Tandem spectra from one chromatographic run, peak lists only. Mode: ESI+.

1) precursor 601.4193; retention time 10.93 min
BEGIN PEAKS
337.2031,100
319.1964,73
447.2903,42
389.2488,40
320.1939,36
338.2068,34
355.1982,21
175.1315,21
343.1947,20
331.2094,20
144.0759,19
505.3382,18
448.2920,16
563.3746,14
186.1195,13
545.3666,13
178.7811,12
341.1868,11
371.2375,11
232.1172,10
503.3215,10
564.3777,10
189.1263,10
139.0373,9
192.1048,9
304.1502,9
315.9700,9
105.0692,9
END PEAKS

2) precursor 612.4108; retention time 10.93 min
BEGIN PEAKS
612.4107,100
334.1579,12
306.2468,8
333.1497,8
335.1666,7
609.4210,7
352.1598,7
380.1347,6
105.0753,6
219.1444,6
507.2719,6
609.8888,6
107.0801,5
155.0856,5
155.9841,5
186.1168,5
203.1439,5
313.1498,5
231.0721,5
233.0217,5
344.1956,5
159.0915,5
295.0870,5
332.1485,5
281.2534,5
133.0866,5
209.0031,5
302.9471,5
END PEAKS

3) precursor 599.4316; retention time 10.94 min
BEGIN PEAKS
337.2028,100
319.1927,72
389.2482,25
338.2098,23
563.3701,21
505.3303,20
321.2264,19
448.2910,16
447.2888,13
331.2040,11
249.0462,11
371.2477,11
313.2011,11
504.3179,10
273.1849,10
163.0189,10
215.1209,10
135.0974,9
315.2028,9
516.2764,9
117.0933,9
208.0633,9
335.0705,9
503.3083,9
373.1362,9
556.2452,9
73.8896,9
159.1392,9
END PEAKS

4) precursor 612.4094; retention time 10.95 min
BEGIN PEAKS
612.4103,100
334.1606,12
609.8900,7
325.1990,7
437.1602,6
609.4043,6
298.1754,6
343.2010,5
389.2573,5
157.8965,5
181.1225,5
339.1705,5
576.7600,5
166.0566,5
168.1045,5
332.3875,5
413.2050,5
130.0473,5
169.8066,5
210.1152,5
250.0618,5
291.1211,5
329.1227,5
544.0900,5
103.9442,5
162.0117,5
188.0414,5
262.1252,5
END PEAKS

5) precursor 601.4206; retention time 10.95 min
BEGIN PEAKS
337.2029,100
319.1933,71
338.2045,41
505.3330,32
389.2475,31
331.2010,30
447.2872,30
320.1936,24
506.3452,19
563.3642,18
313.2048,18
193.1185,16
175.1289,16
487.3220,16
448.2916,15
233.1757,14
186.1196,13
371.2413,12
157.1035,12
390.7054,12
503.3197,12
159.1217,12
341.2982,12
227.9098,11
583.0190,11
99.0820,11
157.0049,11
197.1105,11
END PEAKS

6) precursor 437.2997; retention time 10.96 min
BEGIN PEAKS
113.0001,100
169.0264,92
343.2050,28
114.0042,17
94.9914,15
337.1986,13
171.0261,11
178.1643,10
328.1883,9
343.1839,9
133.9318,9
173.9158,9
211.0799,9
154.0934,9
141.9507,9
171.1162,9
97.1030,9
140.9825,8
246.8776,8
225.9461,8
216.0415,8
259.0090,8
285.0040,8
348.1540,8
365.9706,8
399.0239,8
203.0104,8
207.0026,8
END PEAKS

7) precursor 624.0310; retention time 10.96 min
BEGIN PEAKS
622.0293,100
540.0054,13
477.9878,5
558.0163,5
393.9698,4
624.0299,4
475.9922,3
455.9876,3
331.9537,3
413.9756,3
343.1938,2
541.0046,2
415.9720,2
289.9429,2
245.9349,1
287.9436,1
353.9554,1
329.9552,1
351.9627,1
559.0204,1
END PEAKS

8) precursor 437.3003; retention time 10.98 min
BEGIN PEAKS
169.0254,100
113.0006,92
94.9888,15
254.9762,8
117.9615,7
344.1931,7
343.1952,7
170.0303,6
216.9345,6
165.1654,6
114.0051,5
143.0030,5
109.0786,5
206.9651,5
215.9244,5
121.0990,5
172.9852,5
205.0600,5
151.0173,5
313.1568,5
95.0024,5
140.0129,5
249.0525,5
115.0085,5
391.3604,5
418.9817,5
267.2863,4
348.1948,4
END PEAKS

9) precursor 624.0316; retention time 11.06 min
BEGIN PEAKS
622.0288,100
540.0052,15
477.9868,6
558.0160,4
475.9958,3
393.9701,3
415.9702,3
624.0347,3
455.9875,3
413.9738,2
331.9530,2
373.9601,2
541.0048,2
351.9584,2
274.9317,1
291.9386,1
457.9814,1
246.9197,1
END PEAKS

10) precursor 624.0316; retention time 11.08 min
BEGIN PEAKS
622.0291,100
540.0047,15
477.9898,5
558.0164,5
393.9693,4
475.9925,4
455.9868,3
541.0065,2
624.0322,2
415.9698,2
413.9752,2
331.9531,2
351.9607,2
353.9528,1
125.9911,1
395.9641,1
289.9434,1
411.9848,1
290.9265,1
416.9590,1
414.9781,1
457.9798,1
END PEAKS

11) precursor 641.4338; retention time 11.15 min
BEGIN PEAKS
641.4309,100
639.6660,17
448.7074,16
342.7791,16
324.1947,15
405.2295,15
441.3686,15
464.0724,15
561.8259,15
152.0620,15
289.1176,15
440.7918,15
277.1067,14
375.0184,14
422.0016,14
563.3695,14
585.2669,14
445.2908,13
637.9558,13
251.0256,13
286.1373,13
387.2373,13
144.0735,13
276.1699,13
557.4239,13
590.2781,13
633.5099,12
264.0748,12
END PEAKS

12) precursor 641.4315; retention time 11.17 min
BEGIN PEAKS
641.4269,100
346.2590,16
387.2455,15
295.1947,14
363.2178,13
313.2122,13
345.2112,11
343.1979,11
346.2131,11
388.2424,10
447.2939,10
639.3340,9
129.0958,9
263.0894,9
374.7988,9
133.0878,8
555.2132,8
638.9113,8
202.1691,8
349.2354,8
462.3078,8
258.0425,8
279.8101,8
337.2018,8
377.2607,8
497.2835,8
169.0269,8
322.1305,8
END PEAKS

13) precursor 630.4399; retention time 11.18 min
BEGIN PEAKS
313.2040,100
389.2535,63
295.1952,61
331.2126,57
314.2151,34
447.2905,29
563.3643,25
351.2269,20
177.1153,19
175.1303,19
505.3311,19
506.3280,18
619.3949,18
296.2000,16
234.1837,16
186.1331,16
623.4319,15
157.1246,14
210.1931,14
213.1089,14
239.1127,14
429.2691,14
334.1895,13
132.0018,13
549.9734,13
151.1529,12
334.1654,12
109.1056,12
END PEAKS

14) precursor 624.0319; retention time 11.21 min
BEGIN PEAKS
622.0283,100
540.0046,13
477.9894,6
558.0143,5
393.9697,3
475.9901,3
455.9864,3
624.0322,3
413.9774,3
415.9698,3
331.9533,2
541.0099,1
391.9716,1
289.9416,1
351.9596,1
395.9660,1
457.9809,1
END PEAKS

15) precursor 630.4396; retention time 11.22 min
BEGIN PEAKS
295.1932,100
313.2018,60
447.2868,45
331.2110,42
505.3286,42
389.2517,26
563.3799,26
197.1140,22
117.0979,20
330.2303,20
371.2401,19
233.1724,16
619.3815,16
236.1155,14
313.1041,14
196.0836,14
539.8876,13
561.3452,13
622.4028,13
219.1298,13
551.4447,13
175.1363,13
314.1970,12
394.1372,12
564.3701,12
123.1223,12
157.0972,12
227.0423,12
END PEAKS

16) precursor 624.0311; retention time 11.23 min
BEGIN PEAKS
622.0287,100
540.0059,14
558.0140,5
477.9883,4
475.9935,3
393.9700,3
624.0276,3
331.9543,2
455.9880,2
413.9766,2
415.9699,2
541.0096,1
457.9809,1
353.9554,1
289.9420,1
371.9664,1
END PEAKS

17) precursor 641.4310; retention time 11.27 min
BEGIN PEAKS
641.4296,100
345.2089,9
563.3970,8
638.9158,8
427.1936,6
489.1005,5
212.1337,5
99.9854,5
393.4146,5
467.3827,5
252.0642,5
590.3269,5
254.1349,5
274.0114,5
338.9471,5
461.3158,5
209.0291,5
370.0022,5
403.8048,4
276.9280,4
447.2929,4
235.0101,4
378.7741,4
446.2786,4
623.3776,4
186.1278,4
505.3307,4
594.1677,4
END PEAKS

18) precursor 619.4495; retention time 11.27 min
BEGIN PEAKS
540.0049,100
477.9889,48
558.0143,28
455.9885,19
475.9927,19
393.9719,16
413.9760,15
331.9515,14
415.9712,13
541.0076,9
269.9383,9
267.9394,7
353.9555,7
351.9561,7
289.9414,6
457.9770,6
125.9919,5
411.9848,5
291.9369,5
329.9558,5
274.9317,5
287.9500,5
311.9507,5
559.0295,5
204.9700,5
373.9615,4
414.9730,4
352.9427,4
END PEAKS

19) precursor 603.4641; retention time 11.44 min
BEGIN PEAKS
339.2198,100
321.2084,84
357.2259,25
340.2231,21
322.2132,16
341.2160,5
323.2101,5
389.2454,4
358.2326,4
319.1885,4
97.9679,4
321.1186,4
343.2086,3
146.0944,3
299.1317,3
339.3026,3
144.0760,3
124.0828,3
320.7498,3
210.1124,3
155.0139,3
309.1319,3
359.2553,3
493.3792,3
284.1346,3
113.9733,3
380.2436,3
337.2055,3
END PEAKS

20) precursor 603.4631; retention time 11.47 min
BEGIN PEAKS
339.2180,100
321.2106,72
340.2219,28
357.2281,14
322.2115,10
325.2090,5
319.1904,5
341.3026,4
587.4147,4
337.2071,4
358.2380,4
265.9896,3
321.1191,3
142.0930,3
601.3154,3
309.1085,3
426.9551,3
210.1153,3
323.2062,3
298.1686,3
547.1769,3
563.0016,3
363.2173,3
339.1706,3
209.0896,3
537.2783,3
193.1075,3
362.2453,3
END PEAKS

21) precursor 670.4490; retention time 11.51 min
BEGIN PEAKS
670.4536,100
622.0272,26
623.0333,8
624.0213,7
386.2005,6
593.0427,6
668.4165,6
281.1667,6
220.0765,6
387.1945,6
249.0383,6
273.1303,6
617.0582,6
189.0334,6
418.9571,5
144.0808,5
276.1635,5
390.1921,5
663.1171,5
188.1069,5
279.2146,5
369.2140,5
433.2368,5
221.1406,5
252.9117,5
415.1857,5
546.3997,5
117.9443,5
END PEAKS

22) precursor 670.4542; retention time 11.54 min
BEGIN PEAKS
670.4500,100
622.0251,19
624.0236,9
623.0249,5
221.1200,5
653.2020,5
559.2772,4
337.1870,4
339.2329,4
281.0800,4
386.1978,4
169.0114,4
347.9796,4
350.9858,4
197.1189,4
441.0680,4
667.9382,4
449.3066,4
190.0088,4
447.3148,4
546.1207,4
279.8202,3
323.2442,3
479.9448,3
500.7491,3
181.0314,3
297.1077,3
561.3689,3
END PEAKS

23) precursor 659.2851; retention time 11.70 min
BEGIN PEAKS
659.2845,100
447.2834,17
617.1586,13
582.2391,12
448.2888,10
148.0373,10
390.2568,10
389.2491,10
506.3404,10
505.3270,9
508.6808,9
558.4775,9
186.1184,9
604.1346,9
626.1884,8
285.1419,8
562.2794,8
585.2366,8
380.8842,8
265.0915,8
251.8842,8
271.1233,8
392.1052,8
487.0736,8
325.0807,7
466.4424,7
503.3444,7
588.8483,7
END PEAKS

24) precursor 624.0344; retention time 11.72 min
BEGIN PEAKS
622.0286,100
540.0058,16
477.9886,6
558.0151,5
475.9944,4
393.9711,3
455.9871,2
413.9759,2
624.0364,2
541.0100,2
415.9715,2
331.9508,2
289.9429,2
457.9843,1
476.9901,1
478.9872,1
351.9576,1
END PEAKS

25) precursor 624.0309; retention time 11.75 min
BEGIN PEAKS
622.0285,100
540.0049,15
477.9900,8
475.9918,6
558.0156,6
393.9684,5
413.9771,4
455.9869,4
415.9727,4
541.0051,3
624.0321,3
331.9521,3
478.9911,2
351.9605,2
457.9822,2
289.9442,2
311.9442,2
269.9389,1
395.9666,1
309.9500,1
329.9528,1
291.9378,1
333.9518,1
349.9608,1
125.9894,1
167.9971,1
END PEAKS

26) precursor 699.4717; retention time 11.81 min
BEGIN PEAKS
699.4705,100
659.2806,23
184.0706,18
514.4571,16
660.2926,12
454.9222,11
576.2921,11
399.9430,11
270.1870,10
364.7991,10
166.0954,9
587.1353,9
665.6926,9
456.7451,9
478.5682,9
132.0957,9
598.6003,9
188.1015,9
534.9514,9
623.2685,9
373.9751,8
176.1433,8
662.0621,8
247.2469,8
506.7302,8
603.1177,8
367.3122,8
374.7992,8
END PEAKS

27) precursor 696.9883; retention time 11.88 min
BEGIN PEAKS
389.2531,100
188.1013,82
659.2686,82
504.3270,74
282.2824,72
331.2093,71
343.0963,71
618.1760,67
166.0878,65
305.9544,65
455.9413,64
505.3152,64
550.6272,64
325.2278,63
421.9650,62
691.4622,62
485.0157,61
545.0096,60
115.9685,58
217.1252,58
366.1610,58
504.4075,58
639.4453,58
350.7993,57
461.9315,57
481.2493,57
612.6168,57
98.0644,56
END PEAKS

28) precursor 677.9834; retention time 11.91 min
BEGIN PEAKS
184.0722,100
185.0726,34
166.1267,15
133.0925,15
89.9165,15
511.6023,14
425.3157,14
593.0522,14
157.1167,13
325.1452,13
496.0925,13
233.1684,12
117.0903,12
137.1058,12
229.9242,12
429.1001,12
175.1336,12
228.1292,12
582.3800,12
97.0648,12
108.0835,12
457.2383,12
624.6451,12
183.7919,11
404.4849,11
499.4182,11
367.2603,11
460.7430,11
END PEAKS

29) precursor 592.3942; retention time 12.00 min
BEGIN PEAKS
151.0755,100
416.3635,87
217.0834,26
175.0751,20
417.3676,19
482.3710,14
216.0744,11
191.1052,9
152.0829,8
150.0671,6
483.3786,6
247.0957,5
141.0181,5
291.0918,5
176.0786,5
418.3711,5
177.0955,4
216.0533,4
513.3779,4
265.1532,3
192.1115,3
102.0758,3
215.0675,3
117.0189,3
325.9318,3
257.0080,3
401.3485,3
233.0705,3
END PEAKS

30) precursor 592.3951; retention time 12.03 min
BEGIN PEAKS
151.0750,100
416.3622,84
417.3693,40
175.0744,30
150.0673,26
482.3732,21
218.0900,12
152.0793,11
217.0868,11
247.0949,11
216.0752,10
418.3720,10
191.1061,9
113.0268,8
141.0157,7
483.3776,6
590.4267,6
165.0856,6
153.0823,6
161.0961,6
111.1209,5
125.1355,5
142.9317,5
123.0792,5
177.1061,5
258.1194,5
453.1453,5
238.7714,5
END PEAKS

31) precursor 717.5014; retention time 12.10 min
BEGIN PEAKS
184.0721,100
313.1924,13
371.2314,12
621.4266,10
244.1712,10
177.1114,9
564.3875,9
226.0480,9
452.2816,9
474.2981,8
161.0456,8
183.2097,8
418.1271,8
603.8120,8
292.9545,8
117.0910,8
157.1048,8
186.0654,8
372.2567,8
563.3824,8
617.9982,7
715.5483,7
234.1808,7
619.4288,7
505.3225,7
564.9963,7
176.1328,7
177.1299,7
END PEAKS

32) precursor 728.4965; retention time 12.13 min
BEGIN PEAKS
728.4941,100
591.5681,12
184.0735,12
337.2703,11
513.4905,10
589.5345,9
339.2867,8
444.3384,8
163.1486,8
111.1126,8
109.0992,7
209.0234,7
140.9023,7
155.0139,7
527.8358,7
265.2673,7
482.4684,7
493.5782,7
622.4154,7
336.2631,7
122.0800,7
575.2700,7
716.4002,7
185.1246,7
315.8713,7
328.0443,7
340.2966,7
713.5054,7
END PEAKS

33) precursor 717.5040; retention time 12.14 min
BEGIN PEAKS
184.0734,100
447.2933,73
505.3286,41
662.4274,24
506.3407,23
661.4528,19
344.9532,18
315.2349,17
325.9677,17
503.3166,16
373.2057,16
430.3958,16
260.1092,15
157.1011,15
585.1548,15
104.1005,15
159.1420,15
619.8251,15
505.0560,14
516.3040,14
359.2516,14
464.7591,14
478.3288,14
157.1272,14
175.1330,14
573.5486,14
273.2115,13
449.3067,13
END PEAKS

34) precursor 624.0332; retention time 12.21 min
BEGIN PEAKS
622.0280,100
540.0047,14
477.9877,6
558.0159,5
393.9678,4
455.9857,4
475.9910,4
413.9759,3
331.9521,3
624.0339,2
415.9719,2
351.9564,2
289.9420,2
541.0115,2
373.9637,1
269.9377,1
457.9822,1
353.9577,1
END PEAKS

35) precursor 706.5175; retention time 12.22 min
BEGIN PEAKS
184.0732,100
185.0769,32
486.6607,13
483.4738,13
232.1325,13
357.9889,12
540.2994,12
108.0827,11
251.1109,11
375.2268,11
410.2088,11
499.0448,11
178.1272,11
173.1162,11
605.5637,11
296.9636,11
602.1062,11
157.0848,11
411.2090,11
248.1646,10
265.2438,10
282.0217,10
400.2932,10
704.3749,10
637.3713,10
124.0892,10
174.1179,10
193.1518,10
END PEAKS

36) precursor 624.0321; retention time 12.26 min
BEGIN PEAKS
622.0286,100
540.0057,13
558.0124,5
477.9883,5
475.9899,4
393.9696,4
415.9719,3
455.9834,3
624.0317,3
413.9750,2
541.0078,2
331.9520,2
351.9603,1
291.9374,1
269.9355,1
END PEAKS

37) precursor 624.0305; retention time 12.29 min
BEGIN PEAKS
622.0289,100
540.0055,15
477.9884,7
475.9906,4
558.0179,4
393.9683,3
413.9783,3
455.9859,3
624.0329,3
541.0088,3
415.9706,2
331.9514,2
289.9391,2
457.9809,2
291.9375,1
351.9579,1
125.9931,1
352.9376,1
290.9253,1
433.9837,1
END PEAKS

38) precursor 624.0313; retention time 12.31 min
BEGIN PEAKS
622.0285,100
540.0049,14
477.9882,6
558.0152,5
475.9940,4
455.9841,4
393.9722,4
415.9696,3
331.9539,2
413.9747,2
541.0049,2
624.0320,2
351.9580,2
457.9815,2
289.9421,2
559.0222,1
END PEAKS

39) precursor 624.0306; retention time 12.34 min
BEGIN PEAKS
622.0289,100
540.0076,15
477.9896,6
558.0155,5
475.9930,4
393.9704,4
624.0338,3
415.9687,3
455.9876,3
413.9740,2
541.0103,2
289.9417,2
331.9525,2
351.9574,2
457.9836,2
478.9858,1
333.9487,1
END PEAKS

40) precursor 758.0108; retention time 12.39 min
BEGIN PEAKS
184.0728,100
758.0161,23
185.0758,7
337.2671,5
125.0029,4
335.3369,4
617.5839,4
339.2914,3
697.4625,2
496.3384,2
338.2683,2
98.9823,2
340.3080,2
512.0125,2
374.0098,2
396.9322,2
736.8610,2
59.9576,2
109.1036,2
400.1103,2
420.3282,2
478.3115,2
364.2900,2
605.7159,2
284.2991,2
622.9854,2
633.7462,2
660.5984,2
END PEAKS

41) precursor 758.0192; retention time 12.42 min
BEGIN PEAKS
184.0732,100
758.0110,18
337.2756,6
185.0776,4
291.2097,3
98.9862,2
124.9986,2
378.9798,2
186.0760,2
752.2822,2
309.0328,2
110.8549,2
476.2464,2
615.5504,2
166.0681,2
469.9135,2
221.8043,2
603.0545,2
728.5167,1
598.2161,1
184.1785,1
317.3162,1
384.0371,1
136.0688,1
339.2864,1
391.2468,1
418.2778,1
331.2083,1
END PEAKS

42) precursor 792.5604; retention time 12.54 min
BEGIN PEAKS
605.5472,100
184.0731,54
606.5518,49
341.3047,13
734.5178,9
604.5361,8
339.2877,7
607.5565,7
352.2808,7
111.1180,7
161.1314,6
135.1216,6
125.0019,6
265.2531,6
653.7870,5
151.1530,5
116.8833,5
375.9558,5
109.1013,5
165.1584,5
153.1241,5
255.1416,5
355.1622,5
95.0878,5
124.1203,5
533.7504,5
453.2892,5
502.3402,5
END PEAKS

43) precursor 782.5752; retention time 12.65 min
BEGIN PEAKS
184.0730,100
185.0723,7
724.5049,6
641.5895,6
522.3590,5
337.2737,5
361.2700,5
599.5083,5
780.5282,5
109.1099,4
398.9648,4
325.2605,4
335.3224,4
577.5138,4
281.3339,4
195.1013,4
623.4478,4
98.9950,4
311.8591,4
446.3716,4
579.5314,4
420.3208,4
141.1198,4
146.9821,4
505.6917,4
265.0334,3
292.3078,3
314.1654,3
END PEAKS

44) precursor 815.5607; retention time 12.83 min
BEGIN PEAKS
815.5602,100
184.0742,98
207.9974,45
605.5620,33
630.5681,22
631.5560,19
606.5450,17
629.5335,16
138.0559,15
185.0748,13
216.1469,13
341.2976,13
265.2439,13
812.5613,13
679.4602,12
120.9677,12
813.6058,12
559.6022,12
186.0817,12
367.2969,12
476.3243,12
107.1130,11
125.0043,11
95.0835,11
813.7815,11
723.3739,11
293.2849,11
749.2514,11
END PEAKS

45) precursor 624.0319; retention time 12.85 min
BEGIN PEAKS
622.0289,100
540.0041,12
477.9880,7
558.0186,5
624.0339,4
393.9682,4
475.9897,4
413.9765,3
415.9707,3
455.9842,3
541.0069,2
331.9511,2
351.9594,2
269.9366,2
457.9845,2
289.9416,1
125.9924,1
290.9250,1
333.9476,1
309.9495,1
311.9439,1
END PEAKS

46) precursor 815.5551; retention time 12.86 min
BEGIN PEAKS
815.5546,100
184.0737,69
207.9981,41
631.5605,26
629.5551,17
812.5623,15
363.2828,13
629.5229,13
630.5587,12
244.1368,11
627.5190,11
175.1305,10
342.3154,10
124.9992,9
148.9856,9
189.9869,9
347.8806,9
759.5245,9
813.5969,9
178.1193,9
104.1106,9
279.1914,9
504.3317,9
527.3192,9
446.6950,8
628.5549,8
276.1074,8
364.2937,8
END PEAKS

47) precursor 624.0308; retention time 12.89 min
BEGIN PEAKS
622.0281,100
540.0044,13
477.9895,4
558.0155,4
455.9847,4
393.9696,4
624.0288,3
415.9717,3
475.9943,3
413.9756,2
331.9522,2
541.0089,2
289.9428,1
457.9838,1
290.9247,1
269.9364,1
351.9566,1
353.9518,1
END PEAKS

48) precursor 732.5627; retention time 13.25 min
BEGIN PEAKS
184.0725,100
339.2873,12
185.0751,10
125.0036,7
591.5663,5
468.3141,5
729.5046,4
338.2726,4
97.1051,4
284.8079,4
689.1880,4
164.0090,4
102.8575,4
467.3800,4
106.8557,4
155.1726,3
340.1978,3
342.3044,3
436.0003,3
98.9850,3
149.1387,3
121.0991,3
496.3368,3
156.0141,3
184.0026,3
589.5493,3
254.8208,3
340.2977,3
END PEAKS

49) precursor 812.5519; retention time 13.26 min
BEGIN PEAKS
184.0728,100
208.0002,21
124.9985,13
631.5687,10
361.2726,9
812.5400,8
809.6194,7
810.5877,7
341.2978,7
605.5530,6
782.7000,6
478.3092,6
291.2946,6
135.1184,5
356.1314,5
630.5420,5
603.5240,5
183.1801,5
625.5015,5
138.9788,5
261.1146,5
186.2202,5
146.9842,5
459.8766,4
204.0867,4
247.2337,4
629.5411,4
460.2352,4
END PEAKS

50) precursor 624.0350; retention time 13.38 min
BEGIN PEAKS
622.0286,100
540.0037,17
477.9885,7
393.9690,5
558.0156,4
331.9530,3
475.9921,3
415.9685,3
455.9862,3
624.0320,3
353.9540,2
413.9779,2
541.0090,1
290.9275,1
289.9420,1
351.9576,1
287.9451,1
457.9825,1
352.9447,1
269.9361,1
311.9417,1
373.9659,1
274.9322,1
292.9213,1
END PEAKS

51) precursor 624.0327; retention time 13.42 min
BEGIN PEAKS
622.0277,100
540.0054,14
558.0164,7
477.9869,6
475.9957,5
413.9759,4
393.9671,4
455.9872,3
331.9539,3
624.0319,3
541.0090,2
351.9597,2
415.9749,2
289.9408,1
478.9911,1
269.9368,1
353.9560,1
349.9686,1
602.0220,1
END PEAKS

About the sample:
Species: Homo sapiens
Acquired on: maXis
Sample: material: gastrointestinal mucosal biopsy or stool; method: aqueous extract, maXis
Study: Human dataset
Repository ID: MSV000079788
